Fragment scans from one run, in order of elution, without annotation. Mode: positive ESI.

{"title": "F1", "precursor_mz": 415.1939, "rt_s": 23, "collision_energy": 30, "ions": [[59.0602, 737], [69.0918, 623], [87.0933, 649], [119.0855, 1000], [122.9411, 674], [178.8793, 681]]}

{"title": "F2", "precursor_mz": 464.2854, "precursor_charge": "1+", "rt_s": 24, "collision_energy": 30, "ions": [[97.0653, 1000], [281.1380, 852], [303.8531, 809], [333.1062, 710]]}

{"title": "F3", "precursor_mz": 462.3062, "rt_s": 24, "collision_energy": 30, "ions": [[50.0226, 448], [88.1121, 911], [97.0648, 660], [99.0439, 1000], [102.1270, 526], [140.8133, 438], [155.1836, 361], [179.9722, 395], [427.2229, 399]]}

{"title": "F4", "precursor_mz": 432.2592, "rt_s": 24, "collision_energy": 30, "ions": [[53.5210, 174], [65.9813, 241], [88.1119, 1000]]}

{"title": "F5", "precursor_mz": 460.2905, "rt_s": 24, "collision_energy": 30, "ions": [[88.1119, 837], [102.1277, 1000], [121.1011, 401], [123.1157, 427], [125.0285, 502], [261.1196, 500], [265.3243, 446]]}

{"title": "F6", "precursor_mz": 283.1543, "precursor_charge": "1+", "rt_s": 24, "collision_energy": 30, "ions": [[77.1008, 347], [104.9925, 1000], [137.0969, 325], [193.8330, 319], [283.1518, 568]]}

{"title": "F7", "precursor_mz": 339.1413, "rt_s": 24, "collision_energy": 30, "ions": [[111.0813, 661], [187.1784, 632], [291.1616, 630], [339.1373, 1000]]}

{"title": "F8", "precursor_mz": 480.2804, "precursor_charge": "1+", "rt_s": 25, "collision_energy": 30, "ions": [[54.4341, 714], [89.4920, 973], [100.8779, 1000], [179.6389, 969]]}

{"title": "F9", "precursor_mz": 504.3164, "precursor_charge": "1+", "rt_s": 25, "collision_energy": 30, "ions": [[88.1122, 1000], [102.1277, 676], [126.0970, 516], [207.8004, 455], [296.2984, 403], [418.4056, 461]]}

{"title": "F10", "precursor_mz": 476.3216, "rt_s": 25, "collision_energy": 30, "ions": [[88.1118, 1000], [99.0440, 789], [113.0595, 603], [123.0795, 905], [222.0677, 596], [326.3036, 646]]}

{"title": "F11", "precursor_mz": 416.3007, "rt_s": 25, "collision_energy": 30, "ions": [[59.0605, 334], [88.1122, 1000], [89.0462, 321], [102.1274, 400], [155.9237, 303], [158.0302, 308], [169.9701, 308], [239.1114, 323]]}

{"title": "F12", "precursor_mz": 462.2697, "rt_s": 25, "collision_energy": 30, "ions": [[74.9231, 364], [88.1118, 1000], [99.0427, 334], [110.9921, 360], [147.9743, 337], [280.7491, 447], [312.2459, 325]]}

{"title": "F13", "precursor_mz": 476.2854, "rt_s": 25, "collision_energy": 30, "ions": [[88.1121, 950], [89.0446, 952], [97.0647, 1000], [210.0343, 848], [246.7460, 978], [263.2392, 910]]}

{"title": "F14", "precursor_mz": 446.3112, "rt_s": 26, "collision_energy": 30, "ions": [[88.1121, 1000], [99.0436, 295], [169.0854, 289], [217.2777, 310]]}

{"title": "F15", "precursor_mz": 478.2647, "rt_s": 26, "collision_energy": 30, "ions": [[59.0605, 567], [78.9456, 536], [88.1122, 726], [99.0440, 1000], [170.8907, 663], [189.9789, 554], [310.9187, 697]]}

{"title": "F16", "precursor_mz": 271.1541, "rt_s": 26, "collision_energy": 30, "ions": [[53.1616, 989], [84.5647, 875], [138.5657, 1000], [147.7374, 844], [149.1333, 875]]}

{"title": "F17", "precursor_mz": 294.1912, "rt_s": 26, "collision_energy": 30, "ions": [[61.9540, 823], [80.8925, 923], [80.8982, 738], [123.0803, 1000]]}

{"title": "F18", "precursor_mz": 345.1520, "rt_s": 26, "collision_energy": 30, "ions": [[50.9034, 554], [52.9239, 545], [54.0729, 472], [88.1120, 671], [104.9923, 1000], [120.9734, 562], [123.0408, 875], [197.0788, 828]]}

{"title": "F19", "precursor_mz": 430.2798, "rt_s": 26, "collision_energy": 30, "ions": [[50.1830, 375], [60.1035, 345], [64.9112, 339], [88.1122, 1000], [111.2583, 357], [130.6041, 343], [136.9539, 371], [382.5005, 411]]}

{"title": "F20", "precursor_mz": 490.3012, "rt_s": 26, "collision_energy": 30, "ions": [[67.0777, 317], [88.1119, 1000], [90.8753, 391], [96.0646, 368], [97.0644, 472], [137.0964, 377]]}

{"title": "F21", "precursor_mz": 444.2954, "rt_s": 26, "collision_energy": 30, "ions": [[88.1122, 1000], [128.2114, 316], [152.6351, 353], [162.7650, 316]]}

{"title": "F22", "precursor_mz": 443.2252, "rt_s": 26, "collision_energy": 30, "ions": [[88.1118, 678], [107.0049, 711], [111.0816, 746], [123.0420, 1000]]}

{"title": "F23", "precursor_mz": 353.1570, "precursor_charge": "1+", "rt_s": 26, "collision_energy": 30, "ions": [[50.0184, 589], [55.7475, 517], [66.4937, 616], [150.2747, 593], [265.1418, 1000], [335.5421, 566], [353.1564, 808]]}

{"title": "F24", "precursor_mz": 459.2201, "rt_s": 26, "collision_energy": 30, "ions": [[59.0602, 1000], [60.7559, 452], [64.7812, 464], [100.5299, 449], [123.0410, 523]]}

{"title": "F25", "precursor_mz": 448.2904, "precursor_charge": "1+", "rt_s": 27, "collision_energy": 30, "ions": [[79.9613, 159], [88.1120, 1000], [99.1124, 177], [123.0795, 305], [236.9748, 184]]}

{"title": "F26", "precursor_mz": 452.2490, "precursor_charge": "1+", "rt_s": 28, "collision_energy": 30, "ions": [[57.0168, 732], [98.9988, 666], [99.0438, 1000], [117.0132, 676], [393.0672, 750], [440.0530, 682]]}

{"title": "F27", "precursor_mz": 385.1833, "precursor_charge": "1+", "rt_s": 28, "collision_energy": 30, "ions": [[59.0035, 411], [88.1121, 1000], [97.0648, 886], [107.8992, 372], [109.8606, 448], [123.0411, 708], [369.0745, 486]]}

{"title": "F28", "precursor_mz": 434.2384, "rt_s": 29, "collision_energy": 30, "ions": [[53.9105, 428], [88.1118, 1000], [93.0239, 393], [97.0642, 814], [101.0598, 720], [293.1699, 445], [344.8812, 427]]}

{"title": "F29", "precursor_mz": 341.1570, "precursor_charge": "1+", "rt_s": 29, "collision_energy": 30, "ions": [[57.0081, 343], [90.0001, 305], [209.0778, 624], [314.0999, 452], [341.1585, 1000]]}

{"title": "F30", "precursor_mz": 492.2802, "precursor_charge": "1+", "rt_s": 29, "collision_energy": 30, "ions": [[59.0607, 794], [88.1123, 772], [97.0640, 833], [99.0438, 1000], [113.0591, 763], [169.0861, 881]]}

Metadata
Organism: Caenorhabditis elegans
Mass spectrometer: Thermo Orbitrap ID-X Tribrid
Sample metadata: medium: NGM plates with OP50, 51 mM NaCl; method: positive mode lipidomics, C18; time: day 1 adult; material: whole worms (day 1 adults); genotype: wild type; chromatography: Reversed phase; Thermo Accucore Vanquish C18+ UHPLC (100 x 2.1mm, 1.5um)
Study: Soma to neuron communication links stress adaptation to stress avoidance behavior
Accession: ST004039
